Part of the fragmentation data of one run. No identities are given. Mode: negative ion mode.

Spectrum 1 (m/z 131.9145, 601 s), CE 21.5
{99.9243, 68},
{100.9322, 65},
{115.9194, 999}

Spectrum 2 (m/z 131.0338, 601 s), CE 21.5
{85.0646, 132},
{87.0437, 310},
{98.9378, 80},
{99.9245, 314},
{113.9249, 999},
{131.0337, 176}

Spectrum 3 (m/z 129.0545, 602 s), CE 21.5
{74.0620, 256},
{84.9371, 362},
{84.9840, 280},
{85.0279, 999},
{89.9796, 290},
{99.9242, 927},
{101.0230, 391},
{129.0543, 428}

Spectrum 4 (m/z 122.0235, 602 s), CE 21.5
{61.9350, 57},
{94.0283, 359},
{122.0234, 999}

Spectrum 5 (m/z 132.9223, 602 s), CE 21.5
{100.9322, 84},
{115.9194, 999},
{116.9198, 43},
{132.9222, 202}

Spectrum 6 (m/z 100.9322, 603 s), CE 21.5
{99.9244, 256},
{100.9023, 6},
{100.9247, 266},
{100.9322, 999},
{100.9657, 8}

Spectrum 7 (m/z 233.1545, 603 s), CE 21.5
{61.9690, 7},
{70.8821, 44},
{83.0487, 14},
{102.0499, 7},
{159.0655, 16},
{188.9416, 14},
{201.9392, 8},
{204.1417, 7},
{233.1542, 999}

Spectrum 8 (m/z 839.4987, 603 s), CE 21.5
{70.9810, 30},
{137.0311, 8},
{154.1479, 7},
{463.6510, 9},
{479.2183, 8},
{630.6487, 9},
{779.5104, 20},
{793.2873, 10},
{839.4985, 999}

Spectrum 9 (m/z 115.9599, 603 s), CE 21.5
{71.0418, 96},
{71.0456, 46},
{99.9244, 999},
{115.9602, 57}

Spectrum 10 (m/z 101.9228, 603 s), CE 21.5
{99.9244, 999},
{101.9227, 611}

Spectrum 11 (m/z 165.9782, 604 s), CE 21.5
{70.9202, 10},
{88.0959, 11},
{116.9270, 15},
{165.9781, 999}

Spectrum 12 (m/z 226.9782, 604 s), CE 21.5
{68.9942, 66},
{109.0649, 37},
{112.9842, 999},
{115.9190, 34},
{196.9020, 27},
{209.1180, 30},
{219.2228, 61}

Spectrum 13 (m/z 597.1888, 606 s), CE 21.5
{64.0012, 28},
{86.9095, 31},
{100.9324, 181},
{112.9843, 141},
{115.9193, 443},
{145.1078, 30},
{158.9745, 999},
{165.8366, 27},
{435.1888, 36}

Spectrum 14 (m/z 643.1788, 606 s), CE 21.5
{57.9107, 53},
{58.0845, 65},
{77.0189, 54},
{93.9730, 71},
{100.9319, 100},
{115.9195, 421},
{158.9744, 999},
{232.1210, 71},
{441.0045, 67}

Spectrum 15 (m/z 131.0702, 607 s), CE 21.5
{66.9083, 110},
{85.0644, 292},
{87.0436, 680},
{99.9242, 470},
{109.8703, 114},
{113.9250, 999},
{131.0702, 429}

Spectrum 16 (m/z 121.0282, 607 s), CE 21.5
{70.1668, 233},
{78.7040, 26},
{81.6829, 31},
{89.8918, 31},
{94.0285, 76},
{98.4807, 24},
{112.5162, 27},
{115.6303, 29},
{121.0282, 999}

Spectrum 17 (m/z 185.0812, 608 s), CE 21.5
{62.9153, 32},
{69.0491, 999},
{123.0802, 103},
{125.0959, 122},
{140.8986, 241},
{141.0543, 53},
{141.0907, 396},
{156.8938, 382},
{185.0813, 354}

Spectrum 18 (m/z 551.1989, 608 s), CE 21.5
{68.9941, 120},
{89.9723, 24},
{105.0176, 24},
{112.9842, 999},
{128.1433, 28},
{196.0370, 66},
{225.2288, 29},
{353.3429, 516},
{354.3462, 393},
{400.1632, 30},
{470.7947, 27},
{495.0197, 28},
{501.9311, 30},
{508.1753, 29}

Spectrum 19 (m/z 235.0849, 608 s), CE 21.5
{58.9766, 523},
{63.0561, 558},
{90.9321, 922},
{93.9728, 585},
{106.9268, 619},
{128.9839, 751},
{145.0159, 999},
{146.9585, 978},
{173.0108, 994},
{180.9031, 682},
{202.9383, 795},
{228.8661, 635}

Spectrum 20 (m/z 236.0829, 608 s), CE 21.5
{87.9238, 129},
{91.9299, 227},
{103.9190, 237},
{145.9293, 132},
{174.0087, 316},
{176.0242, 639},
{178.0397, 999},
{222.9881, 114},
{236.0847, 185}

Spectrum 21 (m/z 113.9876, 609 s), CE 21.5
{59.0486, 25},
{68.9943, 999},
{69.9976, 892},
{97.9300, 147},
{113.9875, 146}

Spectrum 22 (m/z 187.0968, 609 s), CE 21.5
{69.0076, 13},
{99.9247, 25},
{113.9244, 22},
{115.9195, 28},
{125.0600, 21},
{125.0960, 450},
{126.0991, 29},
{142.8971, 58},
{143.0708, 22},
{143.8977, 62},
{158.8923, 112},
{159.8929, 89},
{169.0866, 19},
{187.0969, 999}

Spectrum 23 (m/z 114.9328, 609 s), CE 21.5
{68.9942, 289},
{69.9977, 30},
{71.0486, 45},
{73.9643, 27},
{97.9297, 123},
{99.9244, 702},
{114.9328, 999}

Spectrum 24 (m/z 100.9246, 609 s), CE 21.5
{61.0791, 14},
{88.0315, 18},
{100.9246, 999}

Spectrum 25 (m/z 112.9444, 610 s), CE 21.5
{68.9943, 999}

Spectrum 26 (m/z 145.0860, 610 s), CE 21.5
{83.0487, 54},
{99.0800, 36},
{99.9244, 71},
{100.9322, 425},
{101.0593, 59},
{101.9324, 60},
{115.9194, 999},
{116.9194, 112},
{116.9271, 34},
{145.0865, 48}

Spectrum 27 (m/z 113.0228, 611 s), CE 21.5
{68.9581, 44},
{68.9943, 999}

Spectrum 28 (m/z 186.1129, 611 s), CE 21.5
{59.0124, 22},
{87.9538, 26},
{125.0959, 605},
{142.1224, 25},
{142.8971, 52},
{158.8923, 86},
{186.1128, 999}

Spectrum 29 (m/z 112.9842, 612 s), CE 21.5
{68.9943, 999},
{112.9843, 105}

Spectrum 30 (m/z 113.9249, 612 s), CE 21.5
{52.0713, 22},
{55.9706, 26},
{57.0332, 28},
{59.0487, 40},
{68.9943, 978},
{69.9976, 923},
{70.0283, 34},
{97.9300, 130},
{100.0130, 23},
{101.9461, 23},
{113.9249, 999}

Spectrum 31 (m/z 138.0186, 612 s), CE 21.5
{65.1842, 30},
{70.1968, 158},
{70.2012, 142},
{81.6349, 34},
{108.0205, 109},
{111.0070, 59},
{138.0185, 999}

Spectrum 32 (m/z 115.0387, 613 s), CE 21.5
{68.9942, 287},
{71.0486, 45},
{97.9298, 142},
{99.9244, 999},
{115.0385, 56}

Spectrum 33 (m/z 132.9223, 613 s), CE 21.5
{100.9322, 64},
{115.9194, 999},
{116.9195, 48},
{132.9222, 177}

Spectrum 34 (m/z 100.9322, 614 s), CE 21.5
{99.9244, 361},
{100.9246, 362},
{100.9322, 999},
{100.9639, 7},
{101.0230, 19}

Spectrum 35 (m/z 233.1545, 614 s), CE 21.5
{83.0486, 17},
{159.0647, 14},
{178.0902, 7},
{233.1543, 999}

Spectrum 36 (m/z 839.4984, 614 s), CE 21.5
{75.0483, 5},
{160.9623, 6},
{446.1730, 8},
{803.7835, 8},
{839.4991, 999}

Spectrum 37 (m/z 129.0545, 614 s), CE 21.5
{70.8801, 818},
{70.8843, 872},
{85.0281, 999},
{99.9248, 391},
{101.0230, 330},
{129.0544, 463}

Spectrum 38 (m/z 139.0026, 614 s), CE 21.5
{97.1085, 257},
{100.8546, 251},
{111.0075, 679},
{139.0028, 999}

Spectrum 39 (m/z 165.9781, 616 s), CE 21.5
{70.0009, 41},
{70.0052, 70},
{165.9781, 999}

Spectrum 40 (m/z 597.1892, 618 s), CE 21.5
{68.9516, 558},
{68.9558, 741},
{68.9940, 48},
{100.9322, 213},
{112.9846, 114},
{115.9194, 352},
{158.9744, 999},
{185.0830, 41},
{201.2085, 40},
{335.6974, 44},
{416.7175, 47},
{536.9270, 49},
{590.0074, 53}

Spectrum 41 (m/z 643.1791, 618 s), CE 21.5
{52.9694, 41},
{70.8864, 80},
{70.8905, 145},
{76.0637, 42},
{100.9322, 184},
{115.9195, 403},
{158.9745, 999}

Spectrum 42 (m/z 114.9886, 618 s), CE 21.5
{68.9942, 189},
{97.9298, 98},
{99.9243, 999}

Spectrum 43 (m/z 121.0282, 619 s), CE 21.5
{68.9692, 519},
{68.9734, 115},
{94.0286, 47},
{121.0282, 999}

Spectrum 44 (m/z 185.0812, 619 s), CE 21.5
{123.0793, 98},
{125.0960, 231},
{140.8990, 555},
{141.0909, 999},
{156.8938, 934},
{185.0810, 712}

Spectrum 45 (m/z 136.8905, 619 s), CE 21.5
{53.0169, 44},
{69.0992, 39},
{93.0332, 345},
{136.8905, 999}

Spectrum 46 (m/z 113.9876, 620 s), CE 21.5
{57.0329, 41},
{68.9943, 999},
{69.9976, 951},
{97.9298, 255},
{113.9877, 166}

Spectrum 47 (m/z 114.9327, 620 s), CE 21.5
{68.9943, 150},
{97.9300, 109},
{99.9244, 712},
{114.9328, 999}

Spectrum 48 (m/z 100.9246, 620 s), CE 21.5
{70.6204, 81},
{100.9247, 999}

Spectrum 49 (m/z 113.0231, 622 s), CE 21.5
{68.9942, 999}

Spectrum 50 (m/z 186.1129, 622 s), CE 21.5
{83.9362, 22},
{125.0959, 645},
{139.8879, 30},
{141.9035, 34},
{142.0944, 46},
{142.8969, 205},
{150.0200, 23},
{158.8920, 287},
{169.0856, 25},
{184.1507, 24},
{186.1127, 999}

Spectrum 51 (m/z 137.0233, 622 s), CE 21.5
{93.0331, 999},
{108.0203, 193},
{137.0231, 920}

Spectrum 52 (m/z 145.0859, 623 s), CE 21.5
{83.0488, 29},
{99.9242, 53},
{100.9322, 384},
{101.0594, 29},
{101.9324, 41},
{115.9194, 999},
{116.9195, 118},
{116.9273, 41},
{145.0857, 26}

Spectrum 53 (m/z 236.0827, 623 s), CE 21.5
{91.9296, 218},
{103.9187, 326},
{112.9837, 135},
{119.1061, 172},
{153.0810, 134},
{176.0247, 999},
{178.0400, 980},
{183.0529, 132},
{219.2676, 250},
{236.0849, 266}

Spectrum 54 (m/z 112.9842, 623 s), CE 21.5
{68.9943, 999},
{112.9843, 99}

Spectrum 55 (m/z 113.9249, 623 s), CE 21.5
{54.0055, 14},
{68.9943, 429},
{69.9976, 344},
{97.9299, 118},
{113.9249, 999}

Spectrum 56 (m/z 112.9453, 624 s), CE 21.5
{68.9943, 999}

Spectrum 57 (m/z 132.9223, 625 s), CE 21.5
{100.9322, 78},
{115.9194, 999},
{116.9197, 42},
{132.9222, 202}

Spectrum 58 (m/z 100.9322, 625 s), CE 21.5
{99.9244, 309},
{100.9246, 312},
{100.9322, 999},
{100.9623, 5},
{101.0230, 5}

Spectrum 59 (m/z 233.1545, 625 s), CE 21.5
{70.8832, 41},
{74.0934, 7},
{83.0487, 12},
{95.8710, 7},
{132.8460, 7},
{159.0656, 17},
{181.1879, 8},
{184.7866, 8},
{189.7812, 8},
{194.0194, 7},
{233.1542, 999}

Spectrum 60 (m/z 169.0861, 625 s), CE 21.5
{65.9886, 38},
{71.0488, 79},
{97.0644, 67},
{123.0801, 50},
{125.0594, 107},
{125.0959, 999},
{151.9536, 36},
{169.0861, 420}

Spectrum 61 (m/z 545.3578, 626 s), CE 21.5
{163.0326, 999},
{545.3583, 37}

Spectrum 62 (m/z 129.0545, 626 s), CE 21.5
{85.0282, 971},
{99.9244, 999},
{129.0543, 403}

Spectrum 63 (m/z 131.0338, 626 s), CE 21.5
{53.0352, 44},
{58.0535, 57},
{59.0122, 84},
{85.0642, 178},
{87.0437, 436},
{98.9376, 97},
{99.9243, 359},
{113.0234, 79},
{113.9249, 999},
{131.0343, 211}

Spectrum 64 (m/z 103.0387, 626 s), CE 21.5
{57.0331, 999},
{59.0486, 163},
{99.9243, 204},
{100.9244, 394},
{103.0386, 386}

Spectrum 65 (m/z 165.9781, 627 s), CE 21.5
{57.9744, 10},
{68.9956, 46},
{68.9997, 254},
{72.0876, 10},
{122.0232, 11},
{144.9767, 11},
{165.9781, 999}

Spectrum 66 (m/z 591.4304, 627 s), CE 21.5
{71.0428, 73},
{163.0327, 32},
{257.1846, 39},
{257.2122, 999},
{333.2104, 109},
{591.4297, 371}

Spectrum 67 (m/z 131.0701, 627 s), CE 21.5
{59.0125, 67},
{62.0162, 68},
{85.0645, 254},
{87.0436, 414},
{99.9242, 516},
{113.9249, 999},
{131.0700, 394}

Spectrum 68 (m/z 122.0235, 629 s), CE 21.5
{64.9716, 44},
{94.0284, 341},
{122.0235, 999}

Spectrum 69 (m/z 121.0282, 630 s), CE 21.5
{68.9505, 290},
{68.9548, 374},
{94.0281, 49},
{121.0283, 999}

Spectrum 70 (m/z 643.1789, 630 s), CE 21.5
{58.9561, 30},
{63.9032, 30},
{100.9324, 205},
{115.9194, 493},
{143.0364, 36},
{158.9746, 999},
{464.4268, 36},
{577.0778, 38},
{582.7830, 42}

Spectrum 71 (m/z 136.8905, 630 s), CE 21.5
{93.0333, 257},
{136.8906, 999}

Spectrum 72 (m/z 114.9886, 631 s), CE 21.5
{68.9943, 188},
{97.9297, 98},
{99.9243, 999}

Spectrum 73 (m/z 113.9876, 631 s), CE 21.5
{59.0486, 44},
{68.9943, 999},
{69.9976, 912},
{70.8843, 33},
{70.8885, 112},
{97.9299, 264},
{102.1010, 30},
{113.9876, 162}

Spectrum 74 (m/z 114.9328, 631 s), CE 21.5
{68.9943, 196},
{71.0487, 16},
{97.9298, 116},
{99.9244, 726},
{114.9328, 999}

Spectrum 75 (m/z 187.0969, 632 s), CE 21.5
{99.9241, 22},
{113.9246, 17},
{115.9191, 31},
{125.0959, 539},
{126.0992, 23},
{142.8970, 72},
{143.0696, 29},
{143.1064, 19},
{143.8973, 90},
{156.1676, 15},
{158.8918, 122},
{159.8930, 143},
{169.0868, 16},
{187.0969, 999}

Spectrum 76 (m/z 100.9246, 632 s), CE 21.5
{99.9244, 334},
{100.9246, 311},
{100.9322, 999},
{100.9669, 6},
{101.0229, 7}

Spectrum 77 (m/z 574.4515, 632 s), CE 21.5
{67.9842, 13},
{70.0301, 15},
{145.0809, 14},
{158.0979, 15},
{171.1368, 17},
{272.1122, 15},
{279.2035, 14},
{304.6781, 14},
{339.6583, 14},
{406.2776, 19},
{534.8445, 14},
{574.4515, 999}

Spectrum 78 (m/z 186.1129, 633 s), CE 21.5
{125.0959, 619},
{129.1056, 24},
{139.8885, 32},
{142.8970, 110},
{158.8921, 135},
{186.1128, 999}

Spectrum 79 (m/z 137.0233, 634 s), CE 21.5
{56.8937, 98},
{58.9281, 90},
{93.0332, 919},
{137.0235, 999}

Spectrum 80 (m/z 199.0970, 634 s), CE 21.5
{68.9940, 999},
{96.9245, 75},
{98.9557, 38},
{99.9243, 50},
{110.9418, 57},
{137.0957, 50},
{152.9141, 46},
{153.0910, 45},
{155.1067, 172},
{155.8927, 52},
{156.8936, 101},
{166.8898, 55},
{182.8602, 46},
{199.0967, 270}

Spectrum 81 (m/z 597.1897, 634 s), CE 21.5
{68.9941, 27},
{100.9321, 188},
{110.1341, 29},
{112.9841, 125},
{115.9194, 447},
{158.9745, 999},
{470.8055, 33}

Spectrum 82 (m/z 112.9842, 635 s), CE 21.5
{68.9943, 999},
{112.9843, 98}

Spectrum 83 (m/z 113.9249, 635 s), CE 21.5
{57.0330, 17},
{68.9943, 547},
{69.9976, 460},
{96.0877, 12},
{97.9299, 130},
{113.9249, 999}

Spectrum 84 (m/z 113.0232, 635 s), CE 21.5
{68.9943, 999}

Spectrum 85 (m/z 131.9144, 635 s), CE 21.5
{99.9243, 64},
{100.9320, 56},
{115.9194, 999}

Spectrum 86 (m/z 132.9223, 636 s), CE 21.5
{100.9322, 89},
{115.9194, 999},
{116.9197, 41},
{132.9221, 202}

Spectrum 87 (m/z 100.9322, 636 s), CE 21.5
{99.9244, 314},
{100.8977, 7},
{100.9246, 313},
{100.9322, 999},
{100.9632, 5}

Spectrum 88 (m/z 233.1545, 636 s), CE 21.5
{70.8805, 33},
{70.8849, 19},
{83.0486, 18},
{97.0646, 12},
{100.9240, 7},
{159.0656, 13},
{188.9417, 13},
{233.1542, 999}

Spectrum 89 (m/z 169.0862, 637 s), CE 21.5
{57.0803, 40},
{83.0482, 43},
{97.0644, 82},
{125.0594, 81},
{125.0959, 999},
{169.0858, 451}

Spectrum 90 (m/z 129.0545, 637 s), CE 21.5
{52.9679, 191},
{64.9509, 348},
{70.9236, 999},
{70.9276, 287},
{84.9372, 229},
{84.9837, 257},
{85.0279, 512},
{99.9244, 874},
{101.0236, 275},
{103.0723, 206},
{129.0542, 255}

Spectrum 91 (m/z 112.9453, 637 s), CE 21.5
{68.9942, 999}

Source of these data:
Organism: Solanum lycopersicum
Mass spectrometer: Thermo Q Exactive Plus Orbitrap
Preparation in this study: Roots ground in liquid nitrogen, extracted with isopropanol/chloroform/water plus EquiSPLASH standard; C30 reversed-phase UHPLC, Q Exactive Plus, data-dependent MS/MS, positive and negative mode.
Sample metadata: treatment: hypoxia (48 h waterlogging); material: roots; strain: Moneymaker; extract: isopropanol/chloroform/methanol lipid extraction; method: C30 reversed phase, negative mode
Data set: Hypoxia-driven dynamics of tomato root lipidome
